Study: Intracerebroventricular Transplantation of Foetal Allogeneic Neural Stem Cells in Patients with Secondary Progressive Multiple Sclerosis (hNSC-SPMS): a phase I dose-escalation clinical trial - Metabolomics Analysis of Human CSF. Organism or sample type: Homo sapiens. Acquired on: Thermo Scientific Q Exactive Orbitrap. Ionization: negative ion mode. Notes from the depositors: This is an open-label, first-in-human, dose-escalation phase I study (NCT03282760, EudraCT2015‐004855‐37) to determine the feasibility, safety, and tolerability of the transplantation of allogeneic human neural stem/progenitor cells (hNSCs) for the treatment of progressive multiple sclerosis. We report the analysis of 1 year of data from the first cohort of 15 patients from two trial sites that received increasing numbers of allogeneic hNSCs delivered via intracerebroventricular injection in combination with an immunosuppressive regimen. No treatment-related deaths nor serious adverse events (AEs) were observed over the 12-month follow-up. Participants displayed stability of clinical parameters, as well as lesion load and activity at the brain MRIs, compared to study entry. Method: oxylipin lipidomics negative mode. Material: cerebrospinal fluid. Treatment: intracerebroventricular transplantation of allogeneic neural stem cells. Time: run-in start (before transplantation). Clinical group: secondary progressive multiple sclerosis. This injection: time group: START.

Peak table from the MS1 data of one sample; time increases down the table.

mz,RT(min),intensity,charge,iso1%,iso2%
490.9438,0.88,5.4e4,-,-,-
155.9506,0.88,5.3e4,-,-,-
405.0066,0.88,5.1e4,-,-,-
510.8522,0.88,5.0e4,-,-,-
257.9003,0.88,5.0e4,-,-,-
335.9609,0.88,5.0e4,-,-,-
173.9618,0.88,4.7e4,-,-,-
311.9554,0.88,4.7e4,-,-,-
434.9814,0.88,4.6e4,-,-,-
232.9138,0.88,4.6e4,-,-,-
116.0342,0.88,4.4e4,-,-,-
188.0456,0.88,4.4e4,-,-,-
271.0576,0.88,4.2e4,-,-,-
401.9399,0.88,4.1e4,-,-,-
237.0074,0.88,4.1e4,-,-,-
237.0021,0.88,4.0e4,-,-,-
363.8808,0.88,3.9e4,-,-,-
142.9976,0.88,3.8e4,-,-,-
353.9501,0.88,3.6e4,-,-,-
227.1036,0.88,3.5e4,-,-,-
208.9735,0.88,3.5e4,-,-,-
167.0458,0.88,3.3e4,-,-,-
129.0295,0.88,3.3e4,-,-,-
270.9607,0.89,2.3e5,-,-,-
134.8640,0.89,2.2e5,-,-,-
227.9048,0.89,2.2e5,-,-,-
217.0295,0.89,2.0e5,-,-,-
413.9040,0.89,1.8e5,-,-,-
369.9609,0.89,1.7e5,-,-,-
229.9019,0.89,1.5e5,-,-,-
180.9169,0.89,1.5e5,-,-,-
269.9421,0.89,1.1e5,-,-,-
154.0614,0.89,1.1e5,-,-,-
222.0301,0.89,1.0e5,-,-,-
154.9274,0.89,1.0e5,-,-,-
171.9461,0.89,1.0e5,-,-,-
259.9991,0.89,1.0e5,-,-,-
136.8622,0.89,8.8e4,-,-,-
269.0881,0.89,8.4e4,-,-,-
272.9579,0.89,8.0e4,-,-,-
113.0345,0.89,7.6e4,-,-,-
316.9558,0.89,7.5e4,-,-,-
230.0128,0.89,7.5e4,-,-,-
371.0107,0.89,7.1e4,-,-,-
381.0395,0.89,6.6e4,-,-,-
326.9839,0.89,6.6e4,-,-,-
273.0128,0.89,6.5e4,-,-,-
248.9785,0.89,6.2e4,-,-,-
155.0454,0.89,6.2e4,-,-,-
252.9799,0.89,5.9e4,-,-,-
110.0236,0.89,5.9e4,-,-,-
145.9663,0.89,5.8e4,-,-,-
271.9398,0.89,5.7e4,-,-,-
246.9914,0.89,5.5e4,-,-,-
134.0462,0.89,5.3e4,-,-,-
423.9330,0.89,5.3e4,-,-,-
471.8627,0.89,5.1e4,-,-,-
457.9409,0.89,5.0e4,-,-,-
283.9578,0.89,5.0e4,-,-,-
318.9527,0.89,4.7e4,-,-,-
385.0250,0.89,4.1e4,-,-,-
303.9891,0.89,3.9e4,-,-,-
156.0658,0.89,3.7e4,-,-,-
349.8824,0.89,3.5e4,-,-,-
231.0889,0.89,3.5e4,-,-,-
479.9227,0.89,3.4e4,-,-,-
262.9005,0.89,3.4e4,-,-,-
473.8597,0.89,3.3e4,-,-,-
162.9950,0.89,2.3e5,-,-,-
192.9356,0.89,1.6e5,-,-,-
137.0347,0.89,1.2e5,-,-,-
166.0615,0.89,1.1e5,-,-,-
217.8835,0.89,1.1e5,-,-,-
204.9412,0.89,7.2e4,-,-,-
177.0220,0.89,7.1e4,-,-,-
427.9195,0.89,5.7e4,-,-,-
322.8564,0.89,5.7e4,-,-,-
415.9007,0.89,5.2e4,-,-,-
219.0886,0.89,4.8e4,-,-,-
206.9384,0.89,4.5e4,-,-,-
330.9716,0.89,4.4e4,-,-,-
320.8593,0.89,4.3e4,-,-,-
264.8976,0.89,3.7e4,-,-,-
148.9668,0.89,3.4e4,-,-,-
272.9293,0.89,3.3e4,-,-,-
171.0268,0.90,2.6e5,-,-,-
243.0847,0.90,7.7e4,-,-,-
149.0461,0.90,7.6e4,-,-,-
180.0773,0.90,7.5e4,-,-,-
183.9152,0.90,5.9e4,-,-,-
207.9228,0.90,5.7e4,-,-,-
114.0185,0.90,4.4e4,-,-,-
216.8938,0.90,4.1e4,-,-,-
192.9168,0.90,4.0e4,-,-,-
217.0726,0.90,3.9e4,-,-,-
182.9162,0.90,3.6e4,-,-,-
136.0394,0.90,2.9e4,-,-,-
181.9180,0.90,1.5e5,-,-,-
227.0536,0.90,1.2e5,-,-,-
174.0667,0.90,8.3e4,-,-,-
198.9243,0.90,6.1e4,-,-,-
195.9339,0.90,5.3e4,-,-,-
259.1303,0.90,4.8e4,-,-,-
166.8353,0.90,4.5e4,-,-,-
120.8984,0.90,4.2e4,-,-,-
241.0691,0.90,4.1e4,-,-,-
125.8914,0.90,3.6e4,-,-,-
172.0510,0.90,3.3e4,-,-,-
210.9502,0.90,3.0e4,-,-,-
121.8964,0.90,2.9e4,-,-,-
122.0238,0.90,2.8e4,-,-,-
162.8414,0.91,1.3e5,-,-,-
164.8386,0.91,1.2e5,-,-,-
172.9981,0.91,1.1e5,-,-,-
167.8335,0.91,1.1e5,-,-,-
139.0503,0.91,9.7e4,-,-,-
177.0776,0.91,8.8e4,-,-,-
146.0351,0.91,7.0e4,-,-,-
180.9203,0.91,6.4e4,-,-,-
194.9324,0.91,4.4e4,-,-,-
149.0348,0.91,4.2e4,-,-,-
144.8688,0.91,3.9e4,-,-,-
232.0842,0.91,2.8e4,-,-,-
118.0399,0.92,9.5e4,-,-,-
178.0617,0.92,7.8e4,-,-,-
207.0885,0.92,4.4e4,-,-,-
183.0269,0.92,3.8e4,-,-,-
198.0785,0.92,3.6e4,-,-,-
210.0882,0.92,3.6e4,-,-,-
137.0459,0.92,3.2e4,-,-,-
135.0666,0.92,3.0e4,-,-,-
136.8908,0.92,2.6e4,-,-,-
125.0346,0.92,1.8e5,-,-,-
131.0350,0.92,1.1e5,-,-,-
119.0240,0.92,8.6e4,-,-,-
193.0727,0.92,5.6e4,-,-,-
123.0189,0.92,5.5e4,-,-,-
141.0296,0.92,4.0e4,-,-,-
181.0722,0.92,2.9e4,-,-,-
218.8739,0.92,2.8e4,-,-,-
148.0508,0.93,3.2e5,-,-,-
136.0507,0.93,2.5e5,-,-,-
122.0349,0.93,2.5e5,-,-,-
134.0350,0.93,2.4e5,-,-,-
163.0618,0.93,1.9e5,-,-,-
124.0506,0.93,1.8e5,-,-,-
121.0396,0.93,1.6e5,-,-,-
162.0665,0.93,1.3e5,-,-,-
110.0348,0.93,1.2e5,-,-,-
107.0239,0.93,1.1e5,-,-,-
140.0456,0.93,9.7e4,-,-,-
152.0457,0.93,8.8e4,-,-,-
134.8937,0.93,7.6e4,-,-,-
112.0392,0.93,6.9e4,-,-,-
195.1135,0.93,5.4e4,-,-,-
205.0728,0.93,5.3e4,-,-,-
142.0402,0.93,4.3e4,-,-,-
191.0569,0.93,4.3e4,-,-,-
120.0192,0.93,3.6e4,-,-,-
130.8675,0.93,3.1e4,-,-,-
183.0667,0.93,2.7e4,-,-,-
204.0888,0.93,2.6e4,-,-,-
225.0614,0.93,2.5e4,-,-,-
167.0568,0.93,2.2e4,-,-,-
145.0513,0.94,1.5e5,-,-,-
160.0509,0.94,9.8e4,-,-,-
111.0188,0.94,8.5e4,-,-,-
164.0458,0.94,8.2e4,-,-,-
181.0502,0.94,7.9e4,-,-,-
128.8704,0.94,4.7e4,-,-,-
172.0622,0.94,4.7e4,-,-,-
216.0889,0.94,4.5e4,-,-,-
126.0298,0.94,4.5e4,-,-,-
176.0460,0.94,4.3e4,-,-,-
190.0730,0.94,3.5e4,-,-,-
214.0731,0.94,3.5e4,-,-,-
292.9872,0.94,3.2e4,-,-,-
282.9585,0.94,3.2e4,-,-,-
182.0567,0.94,2.9e4,-,-,-
173.8684,0.94,2.5e4,-,-,-
131.8753,0.94,2.5e4,-,-,-
175.0137,0.94,1.5e5,-,-,-
133.0397,0.94,1.3e5,-,-,-
175.0619,0.94,1.2e5,-,-,-
189.0777,0.94,1.0e5,-,-,-
187.0620,0.94,7.8e4,-,-,-
116.0243,0.94,6.6e4,-,-,-
201.0776,0.94,6.4e4,-,-,-
162.0189,0.94,6.0e4,-,-,-
241.9208,0.94,5.2e4,-,-,-
150.0300,0.94,4.5e4,-,-,-
138.0299,0.94,4.4e4,-,-,-
238.9319,0.94,3.8e4,-,-,-
243.9178,0.94,3.7e4,-,-,-
104.9526,0.94,3.7e4,-,-,-
196.0615,0.94,3.0e4,-,-,-
135.0191,0.94,2.9e4,-,-,-
203.0568,0.94,2.8e4,-,-,-
185.0426,0.95,9.9e4,-,-,-
206.9514,0.95,5.6e4,-,-,-
